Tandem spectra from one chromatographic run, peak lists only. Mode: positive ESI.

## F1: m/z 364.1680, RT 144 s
strong (>30%): 214.143
medium (5-30%): 112.111 114.058 128.039 145.079 156.133 160.050 160.079 174.149 178.120 196.131 208.134 214.941 225.058 230.149 233.091 244.154 346.180

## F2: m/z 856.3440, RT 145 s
strong (>30%): 856.347
medium (5-30%): 244.157 550.250
weak (<5%): 96.045 178.129 208.143 226.144 226.157 227.150 245.168 315.066 388.212 424.221 551.251 796.337 802.327 838.203 838.338

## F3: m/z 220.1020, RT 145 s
strong (>30%): 138.055 160.113
medium (5-30%): 91.054 92.056 93.059 107.079 120.085 128.061 134.095 135.103 145.088 160.126 162.093 174.124 174.139 175.088 176.088 203.126

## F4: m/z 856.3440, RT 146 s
strong (>30%): 856.342
medium (5-30%): 244.157
weak (<5%): 178.131 208.132 226.149 302.161 388.199 389.203 451.093 550.283 551.257 557.617 557.873 566.375 598.212 667.703 670.112 848.283

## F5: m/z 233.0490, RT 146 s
strong (>30%): 99.008 134.058 134.065 144.086
medium (5-30%): 71.011 106.065 106.075 123.014 129.076 145.079 152.072 157.050 163.048 163.062 174.059 188.072 205.056 216.096

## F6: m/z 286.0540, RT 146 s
strong (>30%): 240.078
medium (5-30%): 213.066 222.060 222.069 241.084
weak (<5%): 223.081

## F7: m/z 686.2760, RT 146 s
strong (>30%): 668.282 669.283 686.286
medium (5-30%): 214.136 214.147 232.151 232.164 255.055 346.184
weak (<5%): 364.196 602.223 669.319

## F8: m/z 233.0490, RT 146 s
strong (>30%): 99.012
medium (5-30%): 106.066 115.053 120.019 121.090 128.052 132.079 132.099 134.063 136.082 144.071 145.034 157.054 187.092 188.038 189.069 189.128 216.124

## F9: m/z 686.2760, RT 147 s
strong (>30%): 668.276
medium (5-30%): 214.140 214.151 214.157 232.153 232.164 364.201 669.280
weak (<5%): 155.043 179.143 483.069 541.093 668.320

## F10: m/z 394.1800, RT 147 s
strong (>30%): 244.155
medium (5-30%): 226.145 245.160 376.199
weak (<5%): 358.190

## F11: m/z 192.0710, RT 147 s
strong (>30%): 75.026 92.050 103.020 105.071 106.073 110.062 115.058 146.097 175.097 178.037
medium (5-30%): 77.041 81.033 91.054 107.055 118.064 120.083 132.081 174.095

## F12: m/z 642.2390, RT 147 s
strong (>30%): 244.152 258.131 276.148 406.215 424.220 624.218 624.252
medium (5-30%): 226.147 258.145 276.137 276.157 406.195 407.214 425.219 466.189 583.182 624.269 625.253

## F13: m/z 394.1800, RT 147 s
strong (>30%): 244.155
medium (5-30%): 226.139 226.149 245.160 358.186 376.193
weak (<5%): 144.067

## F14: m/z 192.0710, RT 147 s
strong (>30%): 75.022 91.054 92.050 103.024 110.059 111.063 119.056 131.073 132.080 175.097 178.038
medium (5-30%): 80.052 103.016 118.067 147.091 156.091 174.098 175.107

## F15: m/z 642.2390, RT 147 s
strong (>30%): 244.157 276.143 406.211 424.224 624.232 624.262
medium (5-30%): 154.096 222.151 226.155 244.148 244.168 258.133 448.181 467.192 599.145 624.198 625.223 625.243

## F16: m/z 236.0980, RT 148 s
strong (>30%): 136.038 154.049
medium (5-30%): 91.054 108.044 108.052 109.049 109.095 110.065 121.088 122.063 130.068 146.096 148.048 150.088 154.058 154.087 156.092 160.085

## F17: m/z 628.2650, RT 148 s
strong (>30%): 214.144 610.276
medium (5-30%): 178.117 232.153 244.149 245.161 548.074 610.211 610.241 611.236 611.275 619.749
weak (<5%): 115.042 244.165 289.024 611.214

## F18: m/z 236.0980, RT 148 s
strong (>30%): 108.046 154.050 154.057
medium (5-30%): 79.055 91.053 109.048 110.061 121.044 122.060 134.098 136.038 138.970 154.096 155.046 179.120 191.037 219.146 220.046

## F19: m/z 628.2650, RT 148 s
strong (>30%): 610.270
medium (5-30%): 214.140 232.156 243.900 244.155 278.035 592.260 610.334 611.277 628.272
weak (<5%): 245.163 293.176 305.134 346.187 548.201

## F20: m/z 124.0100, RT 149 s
strong (>30%): 78.034 80.049
medium (5-30%): 81.056 94.036 96.044 96.051
weak (<5%): 109.075 122.027

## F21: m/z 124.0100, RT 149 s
strong (>30%): 78.034 80.049
medium (5-30%): 77.038 78.041 96.042
weak (<5%): 52.032 68.053 79.043 96.048

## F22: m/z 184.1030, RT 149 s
strong (>30%): 79.053 84.961 124.111 124.119
medium (5-30%): 81.064 88.038 112.100 112.118 121.068 126.129 138.002 139.066 144.981 155.061 156.072 157.081 167.111 169.091

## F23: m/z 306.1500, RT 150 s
strong (>30%): 100.115 174.052 174.062
medium (5-30%): 84.092 129.038 135.036 154.067 173.079 177.057 192.111 218.121 219.151 223.144 225.993 241.069 244.071 260.131 261.091

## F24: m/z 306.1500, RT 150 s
strong (>30%): 100.114 156.144 174.055
medium (5-30%): 83.091 100.119 146.068 149.099 160.077 175.061 178.134 189.107 191.121 198.062 202.972 244.072 261.085 288.165 288.187

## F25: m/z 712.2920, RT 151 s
strong (>30%): 712.302
medium (5-30%): 244.154 262.165 694.294 695.301
weak (<5%): 178.122 208.138 226.146 550.257

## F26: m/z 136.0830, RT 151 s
strong (>30%): 121.089
medium (5-30%): 106.072 120.076 120.083
weak (<5%): 108.089 122.094

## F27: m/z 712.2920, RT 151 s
strong (>30%): 712.302
medium (5-30%): 244.156 262.166 694.292
weak (<5%): 178.119 178.129 226.142 226.155 388.198 550.255 695.299

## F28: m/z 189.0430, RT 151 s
strong (>30%): 116.049 144.045
medium (5-30%): 93.064 106.070 117.053 118.081 128.047 128.053 131.059 145.063 145.069 146.059 147.070 148.040 170.095 172.061 173.068 175.100

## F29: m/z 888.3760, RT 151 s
strong (>30%): 888.372
medium (5-30%): 262.165 870.377
weak (<5%): 155.066 159.063 244.159 388.190 388.218 402.212 542.290 564.244 669.242 694.805 707.228 717.673 870.319 871.355 872.352

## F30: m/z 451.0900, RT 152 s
strong (>30%): 245.035
medium (5-30%): 115.007 143.002 186.992 202.052 246.038 259.114 290.164 375.065 419.085 419.098
weak (<5%): 144.978 251.064 343.039 391.056 420.098

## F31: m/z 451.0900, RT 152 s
strong (>30%): 245.035
medium (5-30%): 186.990 246.041 290.159 343.035 419.083
weak (<5%): 110.975 143.005 201.045 213.009

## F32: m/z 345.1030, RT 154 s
strong (>30%): 259.121 284.114 327.122
medium (5-30%): 132.044 143.099 173.051 183.115 217.139 242.086 285.123 300.161 328.117 328.131
weak (<5%): 122.070 134.065 140.999 154.092 235.053

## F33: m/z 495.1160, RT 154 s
strong (>30%): 245.036 478.228
medium (5-30%): 191.060 213.007 214.140 231.017 232.151 246.040 251.126 289.053 289.067 321.081 321.096 401.077 419.075 445.125 477.233 478.041

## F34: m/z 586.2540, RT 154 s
strong (>30%): 244.158
medium (5-30%): 176.066 226.148 262.162 326.123 351.180 363.117 387.058 435.046 475.131 506.149 513.074 523.229 568.181 568.252 568.267 569.263 571.205

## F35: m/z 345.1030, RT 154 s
strong (>30%): 284.115 327.123
medium (5-30%): 109.040 116.114 132.045 213.107 242.093 259.115 260.120 328.123
weak (<5%): 103.046 123.030 130.061 157.998 203.080 228.157 256.125 259.129

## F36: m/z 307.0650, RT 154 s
strong (>30%): 174.055
medium (5-30%): 129.031 130.035 145.003 147.044 147.052 160.950 160.959 173.076 204.046
weak (<5%): 98.097

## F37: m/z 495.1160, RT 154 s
strong (>30%): 213.010 214.146 245.033 289.066 321.082 478.231
medium (5-30%): 115.009 171.067 187.000 187.029 195.081 196.133 201.075 231.022 232.031 290.069 321.097 367.121

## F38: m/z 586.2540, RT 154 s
strong (>30%): 244.155 568.271
medium (5-30%): 112.124 117.887 128.069 138.053 145.048 178.125 226.146 268.110 327.141 343.199 403.145 409.988 425.129 465.053 569.263 573.256

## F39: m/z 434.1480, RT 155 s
strong (>30%): 127.078 139.078 146.061 158.007 257.949
medium (5-30%): 127.070 139.070 183.086 186.992 228.108 229.054 229.067 257.020 259.999 260.010 264.180 272.140 377.115

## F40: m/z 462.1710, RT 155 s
strong (>30%): 244.157
medium (5-30%): 126.054 146.064 149.061 178.118 186.066 190.123 212.127 226.142 239.136 245.158 245.167 256.104 256.159 258.144 285.971 381.085 445.243

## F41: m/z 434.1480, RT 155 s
strong (>30%): 127.073 139.074 146.061
medium (5-30%): 139.084 147.065 154.096 160.959 169.037 229.057 229.065 229.078 239.939 245.980 257.960 290.194 304.096 327.059 416.201

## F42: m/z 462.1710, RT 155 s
strong (>30%): 244.151 244.160
medium (5-30%): 126.059 127.037 138.057 144.064 178.126 181.034 181.062 208.143 223.999 226.145 231.024 231.040 245.150 256.054 267.100 303.191

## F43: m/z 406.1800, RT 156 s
strong (>30%): 96.049 162.079 178.122 228.161 244.154 388.198
medium (5-30%): 96.042 112.112 127.040 196.147 212.142 213.129 226.145 227.160 229.001 271.061 388.125 389.200

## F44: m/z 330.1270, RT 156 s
strong (>30%): 126.054 126.060
medium (5-30%): 83.083 97.027 98.058 108.047 109.027 112.109 115.040 134.046 144.068 162.078 208.137 230.077 244.157 244.169 286.181 287.170

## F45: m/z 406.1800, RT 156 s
strong (>30%): 244.157 388.198
medium (5-30%): 99.050 112.115 127.038 146.080 162.073 162.083 174.132 178.117 178.125 226.139 226.148 245.173 262.169 353.185 358.077 389.212

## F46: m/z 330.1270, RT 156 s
strong (>30%): 126.056
medium (5-30%): 81.040 85.031 97.031 98.058 98.101 100.049 108.046 109.032 206.087 207.042 208.137 244.157 268.154 286.166 286.180 287.174 312.235

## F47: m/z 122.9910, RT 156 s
strong (>30%): 80.049 96.044
medium (5-30%): 65.043 78.033 78.040 79.042 79.050 79.055 80.055 107.075 107.093 108.071 109.062
weak (<5%): 53.038 92.054

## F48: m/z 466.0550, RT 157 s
strong (>30%): 202.960 202.971 218.025 260.001 261.009 315.990
medium (5-30%): 108.043 114.037 128.069 158.004 160.951 186.001 186.971 201.994 222.145 244.150 260.998 392.052

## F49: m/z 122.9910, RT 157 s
strong (>30%): 78.034 80.049 80.054 96.042 96.051
medium (5-30%): 65.038 68.052 77.037 78.039 81.062 94.032 106.039 106.065
weak (<5%): 79.044 79.051

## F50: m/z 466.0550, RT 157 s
strong (>30%): 202.963 259.997 261.006
medium (5-30%): 128.073 144.997 160.953 171.977 175.985 186.969 217.985 219.035 245.986 258.175 292.017 315.984 315.999 334.997 376.015

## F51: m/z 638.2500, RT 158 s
strong (>30%): 244.152 262.166 620.257 621.258 638.253
medium (5-30%): 178.120 226.141 244.159 255.151 296.146 314.175 388.194 394.178 476.112 490.220 541.272 621.228 621.274

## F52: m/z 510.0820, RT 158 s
strong (>30%): 130.983 201.989 201.998 203.000 245.981 259.999 287.026 304.021 305.034
medium (5-30%): 127.966 158.006 201.011 217.993 246.982 261.007 304.038 330.016 492.246

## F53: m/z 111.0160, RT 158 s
strong (>30%): 82.057 94.028 94.033
medium (5-30%): 65.026 65.045 66.032 68.051 71.015 82.034 83.013 94.063 109.001

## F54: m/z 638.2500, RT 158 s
strong (>30%): 244.155 244.163 620.256 620.271
medium (5-30%): 85.027 178.120 240.168 245.151 245.163 262.168 263.179 303.102 315.158 332.173 386.690 576.258 621.264 621.292

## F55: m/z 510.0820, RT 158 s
strong (>30%): 201.995 202.997 203.005 246.991 260.001 261.007 305.035
medium (5-30%): 156.994 188.015 217.984 245.039 245.991 260.036 262.013 287.022 304.021 304.036 318.041

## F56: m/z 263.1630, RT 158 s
strong (>30%): 72.045 98.097 116.108 156.137 156.146 174.149 182.045
medium (5-30%): 99.105 112.111 112.118 114.093 130.085 130.093 161.069 164.041 175.153 201.054 245.142

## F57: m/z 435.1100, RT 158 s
strong (>30%): 229.056
medium (5-30%): 120.086 127.024 157.072 167.058 169.036 171.009 185.058 230.064 356.185 359.081 403.105 418.172 418.213
weak (<5%): 168.065 178.136 185.066 202.968

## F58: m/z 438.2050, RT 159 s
strong (>30%): 244.155 262.167
medium (5-30%): 97.033 127.081 142.995 145.004 164.066 180.085 226.150 258.168 267.126 276.141 288.047 294.151 315.111 381.082 420.227 421.160

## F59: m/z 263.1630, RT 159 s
strong (>30%): 72.045 98.095 130.088 156.141 174.153
medium (5-30%): 81.070 96.080 98.101 99.102 112.117 114.089 114.096 116.110 156.130 175.161 182.049 182.079 246.106

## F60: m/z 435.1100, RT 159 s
strong (>30%): 169.036 229.058
medium (5-30%): 127.025 157.075 167.059 170.033 171.015 185.068 230.062 261.004 261.079 261.095 273.083 327.063 359.082 403.106 418.207
weak (<5%): 231.043

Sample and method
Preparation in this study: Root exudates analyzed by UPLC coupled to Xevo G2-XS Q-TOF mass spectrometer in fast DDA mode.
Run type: pooled QC
Dataset: CoverCrop RootExudates LCMS/MS DDA
MassIVE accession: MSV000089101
